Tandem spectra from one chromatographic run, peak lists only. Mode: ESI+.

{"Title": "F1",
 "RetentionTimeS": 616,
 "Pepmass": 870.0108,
 "masses": [601.5196,603.5268,603.5481,573.4893,233.1882,600.5062,547.4670,851.7496,627.5319,853.7107,88.1130,575.5132,571.4692,551.4851,867.9680,599.5002,597.4907,615.5275,587.4747,587.5341,549.4741,599.4833],
 "heights": [100,66,51,44,42,42,39,35,33,31,30,25,25,25,23,19,19,19,16,14,11,10]}

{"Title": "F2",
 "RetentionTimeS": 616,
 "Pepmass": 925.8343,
 "masses": [908.7808,626.5236,628.5410,579.5256,654.5534,602.5220,625.5182,576.5063,627.5377,578.5220,580.5302,601.5170,604.5390,575.5024,600.5065,653.5507,603.5309,574.4930,890.7685,577.5173,652.5337,651.5295],
 "heights": [100,63,53,42,41,38,37,36,30,27,24,23,22,22,19,18,15,12,11,10,10,9]}

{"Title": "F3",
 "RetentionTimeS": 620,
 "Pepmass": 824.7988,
 "masses": [551.4957,550.4911,579.5261,524.4758,525.4805,553.5097,552.5068,578.5235,549.4883,523.4720,577.5130,522.4594,807.7346],
 "heights": [100,68,49,43,42,41,38,36,22,17,10,4,4]}

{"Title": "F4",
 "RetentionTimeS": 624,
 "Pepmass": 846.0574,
 "masses": [563.5013,575.5039,603.5417,577.5251,547.4708,591.5338,573.4902,827.7435,546.4748,549.4832,549.5029,576.4926,574.4866,758.5887,564.5267,828.8078,523.4686,529.4937,574.5115,589.5039,829.7324,828.7144],
 "heights": [100,66,45,43,34,25,24,12,10,9,8,7,6,5,5,5,5,4,4,4,3,3]}

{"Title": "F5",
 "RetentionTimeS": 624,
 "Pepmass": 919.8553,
 "masses": [919.8502,614.8981,88.1126,613.8937,615.9003,606.5511,605.5494,89.1160],
 "heights": [100,32,15,15,12,2,2,1]}

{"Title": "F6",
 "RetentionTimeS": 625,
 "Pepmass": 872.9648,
 "masses": [603.5359,573.4880,549.4875,575.5031,601.5197,855.7462,599.5071,577.5184,339.2903,627.5346,547.4691,605.5515],
 "heights": [100,67,46,24,23,12,11,8,5,4,4,3]}

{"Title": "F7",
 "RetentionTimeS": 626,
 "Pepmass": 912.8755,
 "masses": [603.5345,589.5190,613.5190,895.7766,627.5339,339.2901,615.5337,641.5500,894.8670,575.5025,591.5345,877.7631,275.2363,289.2518,601.5204,639.5336,587.5035,563.5020,625.5142,257.2254,271.2427,325.2733],
 "heights": [100,91,75,45,28,17,14,12,11,10,9,9,7,7,7,7,5,5,5,5,5,4]}

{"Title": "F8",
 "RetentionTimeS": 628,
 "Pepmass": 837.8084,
 "masses": [564.5084,538.4921,578.5232,563.5044,552.5086,566.5229,537.4894,550.4921,577.5195,551.5018,565.5208,549.4879,592.5383,536.4751,591.5394,535.4738],
 "heights": [100,65,50,49,39,36,34,33,23,20,17,17,15,9,6,5]}

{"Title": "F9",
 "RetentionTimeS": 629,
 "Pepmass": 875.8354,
 "masses": [576.5079,552.5085,604.5396,575.5049,602.5242,578.5238,551.5051,606.5552,603.5364,577.5202,601.5206,858.7665,605.5530,574.4924,313.2751,550.4922,289.2535,840.7578,314.2777,573.4897,630.5555,339.2917],
 "heights": [100,71,69,64,58,51,46,37,37,28,28,23,16,13,10,7,6,6,6,6,5,5]}

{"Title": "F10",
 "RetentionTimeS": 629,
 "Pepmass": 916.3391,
 "masses": [616.5391,604.5366,617.5385,615.5317,916.3442,590.5203,603.5364,630.5536,898.7932,605.5440,633.6353,899.7926,611.8767,589.5203,618.5601,591.5323,629.5464,602.5210,897.8798,612.8857,631.5582,628.5427],
 "heights": [100,51,47,42,26,26,23,21,17,14,14,13,13,12,12,10,9,9,8,7,7,6]}

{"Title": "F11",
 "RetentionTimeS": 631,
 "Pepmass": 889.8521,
 "masses": [590.5238,604.5396,589.5197,603.5366,592.5400,872.7805,616.5398,578.5240,564.5072,602.5245,618.5521,591.5352,576.5087,577.5222,615.5380,563.5034,630.5552,601.5200,617.5509,339.2889,566.5225,575.5063],
 "heights": [100,67,58,34,19,17,17,15,13,13,12,10,8,8,8,8,7,6,5,5,4,4]}

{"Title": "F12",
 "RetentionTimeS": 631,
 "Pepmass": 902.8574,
 "masses": [603.5353,885.7928,578.5249,579.5273,575.5053,631.5679,265.2535,577.5212,602.5245,339.2907,605.5315,629.5460,605.1504,899.9327,604.5597,628.5390],
 "heights": [100,21,14,14,7,7,6,6,5,5,5,5,4,4,3,3]}

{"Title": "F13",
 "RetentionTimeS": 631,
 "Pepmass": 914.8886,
 "masses": [615.5365,603.5364,897.7947,589.5209,629.5522,617.5526,591.5371,601.5214,577.5211,641.5522,563.5060,627.5355,896.8767,643.5693,879.7861,339.2904,655.5660],
 "heights": [100,60,31,31,27,17,15,11,9,8,7,7,6,6,6,6,4]}

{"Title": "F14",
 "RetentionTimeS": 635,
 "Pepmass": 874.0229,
 "masses": [575.5071,591.5386,604.5305,603.5498,601.5180,574.4933,603.5208,577.5148,855.7832,856.7538,786.6048,573.4930,549.4765,603.5323,578.5436,602.5172,602.5578,591.5134,599.5017,576.4831,576.5374,550.5089],
 "heights": [100,81,67,56,51,41,37,35,31,27,20,19,18,15,12,10,10,9,7,7,7,7]}

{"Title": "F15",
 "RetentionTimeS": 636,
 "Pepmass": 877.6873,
 "masses": [578.5217,577.5192,604.5390,603.5355,606.5549,576.5084,860.7812,605.5515,575.5046,552.5077,875.0035,551.5054,550.4902,265.2535],
 "heights": [100,76,71,44,18,14,11,9,8,5,4,3,3,3]}

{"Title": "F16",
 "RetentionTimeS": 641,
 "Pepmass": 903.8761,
 "masses": [604.5385,603.5348,630.5557,886.7975,578.5240,606.5526,602.5241,577.5203,629.5521,605.5533,580.5394,632.5718,601.5215,552.5087,576.5084,579.5353,265.2534,339.2907,551.5051,868.7858,575.5055,631.5682],
 "heights": [100,74,24,22,21,20,13,13,11,10,9,8,7,6,6,5,4,4,4,4,3,3]}

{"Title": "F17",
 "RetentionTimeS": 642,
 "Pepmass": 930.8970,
 "masses": [631.5592,630.5559,913.8165,605.5441,604.5405,578.5246,629.5515,579.5282,657.5758,603.5350,656.5721,607.5594,606.5568,577.5215,895.8040,633.5748,632.5732,602.5241,628.5402,655.5675,927.8621,340.2946],
 "heights": [100,91,67,66,61,41,40,37,36,30,28,21,20,17,16,15,12,9,9,7,6,6]}

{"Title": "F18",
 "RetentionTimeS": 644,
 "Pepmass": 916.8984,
 "masses": [617.5506,603.5354,591.5352,629.5516,631.5681,589.5208,899.8088,643.5684,615.5388,605.5508,619.5678,577.5207,565.5207,645.5843,601.5209,881.7969,339.2903,563.5045,913.9042,265.2532,657.5826,634.6524],
 "heights": [100,71,48,41,30,29,26,18,15,15,12,10,7,7,5,5,5,4,4,4,4,3]}

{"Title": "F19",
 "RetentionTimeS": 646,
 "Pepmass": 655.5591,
 "masses": [655.5654,370.3526,369.3490,384.3618,383.3719,95.0829,161.1304,234.2265,287.2692,189.1615,299.2820,638.3136,638.6132,147.1160],
 "heights": [100,29,21,4,4,1,1,1,1,1,1,1,1,1]}

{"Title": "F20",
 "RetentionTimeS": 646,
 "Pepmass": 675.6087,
 "masses": [675.6087,369.3535,307.2643,184.0728,271.2417,289.2496,119.0859,301.2871,259.2411,367.3425,287.2673,640.6032,387.3326,131.0858,147.1166,373.3004,203.1880,195.1353,305.2444,133.0948,275.2640,173.1327],
 "heights": [100,40,20,5,4,3,3,3,3,3,2,2,2,2,2,2,2,2,2,2,2,2]}

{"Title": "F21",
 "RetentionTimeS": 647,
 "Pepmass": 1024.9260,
 "masses": [1024.9210,88.1126,1007.8989,965.7404],
 "heights": [100,11,1,1]}

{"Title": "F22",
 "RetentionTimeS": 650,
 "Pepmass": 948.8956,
 "masses": [948.8871,88.1133,606.5622,888.8221,931.9016,603.5492,604.5455,945.9037,59.0629,649.5215,603.5179],
 "heights": [100,11,1,1,1,1,1,1,1,1,1]}

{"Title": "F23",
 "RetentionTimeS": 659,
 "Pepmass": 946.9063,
 "masses": [647.5893,646.5857,619.5627,645.5767,929.8434,633.5743,618.5558,620.5687,621.5740,631.5601,632.5695,659.5877,661.6027,605.5417,644.5691,660.6034,630.5552,604.5392,675.6201,673.6072,617.5490,658.5878],
 "heights": [100,81,44,43,39,34,33,32,31,27,27,26,26,19,19,17,17,16,16,16,16,16]}

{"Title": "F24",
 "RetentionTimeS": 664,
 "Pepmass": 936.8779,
 "masses": [936.8754,636.5916,635.5853,637.5936,634.5810,606.5495,607.5566,605.5466,633.5815,608.5610,663.6224,662.6111,609.5731,661.6129,665.6310,604.5373,579.5255,659.6093,577.5111,603.5375,631.5688,578.5119],
 "heights": [100,13,11,7,6,5,5,4,4,3,2,2,2,2,2,1,1,1,1,1,1,1]}

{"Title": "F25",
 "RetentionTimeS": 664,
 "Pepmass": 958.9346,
 "masses": [659.5974,603.5348,631.5666,687.6295,575.5040,941.8566,633.5828,657.5818,685.6146,605.5503,577.5198,629.5529,661.6194,547.4753,955.8203,923.8464,339.2911,265.2537,549.4890,601.5205],
 "heights": [100,63,51,50,41,36,32,30,28,28,18,18,17,7,6,5,5,5,4,3]}

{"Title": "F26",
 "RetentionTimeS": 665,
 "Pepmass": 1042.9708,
 "masses": [1042.9717,102.1280,88.1132],
 "heights": [100,11,2]}

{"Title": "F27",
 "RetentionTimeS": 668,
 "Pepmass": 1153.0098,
 "masses": [1153.0165,853.7281,603.5352,601.5188,881.7548,575.5057,879.7456,571.4736,577.5185,573.4911,599.5075,547.4752,985.7536,1057.7640,855.7416,339.2922,835.7208,233.1931,629.5528,549.4911,627.5397,829.7240],
 "heights": [100,30,17,5,5,5,5,4,3,3,2,2,2,2,2,2,2,1,1,1,1,1]}

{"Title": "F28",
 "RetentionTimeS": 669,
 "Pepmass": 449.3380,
 "masses": [449.3316,59.0621,379.9207,432.2737,367.2494,88.1139],
 "heights": [100,51,7,4,4,2]}

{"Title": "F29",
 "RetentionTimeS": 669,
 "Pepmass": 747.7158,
 "masses": [370.3546,369.3513,730.6602],
 "heights": [100,78,5]}

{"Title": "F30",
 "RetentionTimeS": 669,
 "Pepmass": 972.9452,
 "masses": [673.6124,687.6297,603.5353,589.5192,701.6449,659.5981,955.8713,617.5508,575.5027,645.5839,685.6141,591.5340,631.5670,647.5977,699.6296,675.6298,561.4889,563.5022,619.5684,713.6447,657.5814,671.5982],
 "heights": [100,46,45,42,29,24,22,22,21,20,15,11,11,11,10,8,7,6,6,5,5,5]}

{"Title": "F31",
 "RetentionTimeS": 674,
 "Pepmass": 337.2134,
 "masses": [59.0633,236.1297,254.1434,250.2248,88.1117],
 "heights": [100,20,5,5,5]}

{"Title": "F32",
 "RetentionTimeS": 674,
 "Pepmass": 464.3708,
 "masses": [74.0965,447.1242,342.0446,431.0974,88.1104,102.1258,341.0299,149.0251],
 "heights": [100,48,45,27,24,16,12,4]}

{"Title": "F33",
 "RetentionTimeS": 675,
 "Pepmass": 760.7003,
 "masses": [369.3524,184.0724,760.6948,383.3699,743.6672,243.2084,301.2848],
 "heights": [100,66,48,15,6,3,3]}

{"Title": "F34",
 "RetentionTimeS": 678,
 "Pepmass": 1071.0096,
 "masses": [1071.0049,102.1279,787.7880,687.6259,88.1122,603.5247],
 "heights": [100,16,1,1,1,1]}

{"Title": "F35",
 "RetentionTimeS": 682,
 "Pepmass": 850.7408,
 "masses": [577.5195,551.5037,369.3533,579.5313,549.4919,605.5494,550.4932,578.5255,576.5108],
 "heights": [100,61,11,10,9,8,7,5,3]}

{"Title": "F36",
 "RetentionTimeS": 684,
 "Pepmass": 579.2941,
 "masses": [301.1409,579.2955],
 "heights": [100,17]}

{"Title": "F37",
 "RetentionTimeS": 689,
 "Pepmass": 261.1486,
 "masses": [98.9778,99.9778,158.9962,140.0006,201.1269,88.1145],
 "heights": [100,81,41,38,31,10]}

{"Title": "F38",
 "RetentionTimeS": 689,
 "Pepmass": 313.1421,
 "masses": [149.0229,91.0553,313.1428,205.0861,245.2234,65.0390,113.0916,102.1244,295.1401],
 "heights": [100,69,68,61,8,6,5,4,4]}

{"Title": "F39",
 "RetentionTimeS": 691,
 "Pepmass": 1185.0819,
 "masses": [1185.0763,603.5334,885.7899,631.5654,629.5511,1168.0493,575.5044,911.8050,601.5197,883.7732,577.5214,605.5540,604.5425,1167.8973,857.7577],
 "heights": [100,45,16,6,5,5,4,4,3,3,3,2,2,2,2]}

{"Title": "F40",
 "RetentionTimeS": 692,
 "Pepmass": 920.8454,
 "masses": [621.5600,920.8464,649.5927,623.5728,369.3515,647.5767],
 "heights": [100,89,29,16,6,5]}

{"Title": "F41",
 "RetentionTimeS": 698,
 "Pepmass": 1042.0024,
 "masses": [742.6804,716.6644,690.6492,1024.9395,630.5536,629.5510,715.6617,689.6450,741.6770,656.5709,655.5669,768.6933,744.6939,1006.9250,602.5231,743.6887,718.6812,714.6505,658.5861,767.6946,317.2842,628.5417],
 "heights": [100,97,86,82,78,56,46,44,41,38,25,25,24,22,9,9,8,8,7,7,7,6]}

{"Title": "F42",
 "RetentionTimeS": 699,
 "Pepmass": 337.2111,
 "masses": [59.0628,337.2154,254.1486],
 "heights": [100,71,12]}

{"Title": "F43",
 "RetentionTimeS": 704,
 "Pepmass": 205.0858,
 "masses": [149.0219,163.9660,205.0864,121.0270,122.9432,128.9557,186.9947,170.9665],
 "heights": [100,12,8,7,4,4,4,3]}

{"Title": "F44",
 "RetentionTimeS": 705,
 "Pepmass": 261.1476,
 "masses": [98.9742,201.0630,242.9677,99.9872,220.0582,159.9977,159.0333],
 "heights": [100,61,54,26,26,11,11]}

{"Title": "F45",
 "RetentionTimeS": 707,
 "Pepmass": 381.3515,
 "masses": [102.1280,381.3517,103.1313,299.2740,311.2733,60.0838,147.1148,203.1758,229.1964],
 "heights": [100,81,40,12,7,5,4,3,3]}

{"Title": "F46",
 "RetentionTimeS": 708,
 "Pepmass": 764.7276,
 "masses": [369.3515,764.7290,383.3669,381.3485,623.5009,747.7185,102.1275,301.2863,287.2751],
 "heights": [100,60,28,17,7,6,5,5,3]}

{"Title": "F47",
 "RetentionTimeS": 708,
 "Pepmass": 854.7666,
 "masses": [369.3516,837.7496],
 "heights": [100,7]}

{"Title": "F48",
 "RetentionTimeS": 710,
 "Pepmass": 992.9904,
 "masses": [693.6664,719.6824,692.6629,578.5221,579.5249,718.6782,691.6538,577.5181,606.5532,690.6466,717.6757,607.5555,721.6965,605.5501,975.9227,720.6954,689.6417,989.7673,665.6340],
 "heights": [100,86,82,81,62,61,42,34,18,18,15,14,6,6,5,5,4,3,3]}

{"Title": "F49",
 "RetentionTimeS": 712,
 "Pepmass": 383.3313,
 "masses": [383.3303,301.1412,301.2974,313.2945,259.2376,287.2706,81.0712,301.2810,243.2121,135.1172,175.1427,189.1697,121.0987,103.1315,161.0894,107.0826],
 "heights": [100,72,6,5,5,5,4,4,3,3,3,2,2,2,2,2]}

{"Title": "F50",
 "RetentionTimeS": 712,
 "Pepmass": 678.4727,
 "masses": [678.4806,661.4595,580.5442,133.0882,247.2013,175.0924,291.2342,177.1171,221.1292,165.0904,369.3537,121.0617],
 "heights": [100,21,11,4,3,3,3,2,2,1,1,1]}

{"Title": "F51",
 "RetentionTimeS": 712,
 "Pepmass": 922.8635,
 "masses": [922.8572,623.5771,649.5918,621.5626,369.3487],
 "heights": [100,95,44,8,3]}

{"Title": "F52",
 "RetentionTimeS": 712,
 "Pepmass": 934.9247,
 "masses": [661.6458,635.6334,647.6389,577.5146,635.5822,917.8962,605.5528,649.6489,917.8710,607.5742,633.5621,675.6676,634.5789,689.6744,633.6056,689.6197,652.5319,591.5457,649.5923,578.5143],
 "heights": [100,79,19,18,11,10,10,7,7,6,6,6,5,5,4,4,4,3,3,3]}

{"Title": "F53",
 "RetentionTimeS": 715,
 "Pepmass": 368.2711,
 "masses": [88.1121,368.2715,89.1165,90.1209,102.1288,323.3206,161.1329,199.9577,216.1819,214.1726],
 "heights": [100,43,33,7,4,4,4,4,3,3]}

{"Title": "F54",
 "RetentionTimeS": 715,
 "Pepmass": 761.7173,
 "masses": [761.7168,184.0727,369.3503,367.3361,185.0762,473.4381,375.3666,287.2807,621.5620,593.5263,259.2469,243.2063,485.4229,301.2912,393.3661,567.5198],
 "heights": [100,27,10,4,4,3,2,2,1,1,1,1,1,1,1,1]}

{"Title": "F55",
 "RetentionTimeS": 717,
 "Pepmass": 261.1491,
 "masses": [98.9807,261.1488,219.9826,160.0010,242.9653,135.1125,98.9733,201.0218,119.0266],
 "heights": [100,68,55,35,29,22,19,13,10]}

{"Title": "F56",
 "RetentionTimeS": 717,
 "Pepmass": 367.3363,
 "masses": [88.1125,89.1152,367.3353],
 "heights": [100,32,13]}

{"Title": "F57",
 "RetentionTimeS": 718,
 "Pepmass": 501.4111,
 "masses": [501.4085,88.1130,102.1273,88.1202,111.0900],
 "heights": [100,30,26,6,2]}

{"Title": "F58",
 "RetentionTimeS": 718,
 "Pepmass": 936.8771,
 "masses": [649.5891,637.5913,623.5777,663.6308,369.3497,367.3339,609.5626,933.8101,551.5089,663.5966,677.6118],
 "heights": [100,80,11,8,5,5,4,4,3,3,3]}

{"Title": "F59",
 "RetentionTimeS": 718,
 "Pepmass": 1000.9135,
 "masses": [1000.9143,701.6271,673.5964,623.5789,649.5941,677.6246,621.5669,677.6652,651.6089,369.3522],
 "heights": [100,53,13,12,7,4,2,2,2,2]}

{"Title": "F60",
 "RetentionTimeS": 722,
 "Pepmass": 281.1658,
 "masses": [151.0278,150.0256,149.0227,281.1651,207.0909,206.0881,205.0872,122.0307,121.0272],
 "heights": [100,85,53,27,17,6,4,4,4]}

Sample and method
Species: Homo sapiens
Material: cultured hepatoma cells
Method: positive mode QTOF lipidomics
Medium: delipidated serum DMEM
Genotype: PPP1R3B overexpression
Strain: HuH-7 Lok
Treatment: oleic acid 200 uM
Time: 24 h
Project: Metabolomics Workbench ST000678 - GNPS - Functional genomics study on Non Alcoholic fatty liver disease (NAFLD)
